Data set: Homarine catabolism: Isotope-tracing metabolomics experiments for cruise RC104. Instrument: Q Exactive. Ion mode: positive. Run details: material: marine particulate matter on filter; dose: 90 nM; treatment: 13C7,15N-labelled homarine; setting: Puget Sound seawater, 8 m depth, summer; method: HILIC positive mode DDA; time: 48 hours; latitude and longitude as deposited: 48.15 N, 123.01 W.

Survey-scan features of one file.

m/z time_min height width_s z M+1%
103.0546 6.70 3.5e4 27 - -
330.0595 6.70 2.2e4 23 - -
215.0891 6.70 1.3e4 27 - -
210.0500 6.70 1.2e4 26 - -
249.0125 6.70 1.0e4 16 - -
149.0597 6.70 9.4e3 22 - -
162.0760 6.72 3.5e4 37 - -
167.0833 6.72 1.5e4 27 - -
228.2321 6.72 1.2e4 55 - -
127.0866 6.72 1.2e4 80 - -
332.1853 6.72 9.5e3 80 - -
65.0267 6.72 9.0e3 77 - -
174.1364 6.74 7.4e4 25 1 11
121.0779 6.74 1.1e4 24 - -
216.0960 6.74 1.1e4 35 - -
107.0494 6.74 9.2e3 35 - -
187.1110 6.74 8.9e3 23 - -
222.1123 6.74 7.8e3 40 - -
128.1310 6.77 3.4e4 23 - -
142.0504 6.77 1.2e4 26 - -
84.0579 6.79 2.5e4 10 - -
235.9128 6.79 1.1e4 33 - -
279.1588 6.84 1.2e4 26 - -
201.0177 6.84 8.9e3 17 - -
213.0940 6.84 8.6e3 39 - -
127.1248 6.84 8.0e3 28 - -
210.1335 6.87 2.5e4 26 - -
128.1071 6.87 9.8e3 28 - -
205.1182 6.89 1.0e4 68 - -
113.0712 6.89 1.0e4 29 - -
217.1069 6.92 2.8e4 9 - -
268.1038 6.92 1.3e4 26 - -
173.0808 6.92 1.3e4 17 - -
170.1174 6.92 1.2e4 58 - -
195.1227 6.92 9.6e3 9 - -
165.0757 6.94 2.0e4 25 - -
256.0588 6.94 1.0e4 56 - -
170.1287 6.94 8.4e3 26 - -
245.1494 6.94 7.6e3 16 - -
84.0579 6.96 2.4e4 16 - -
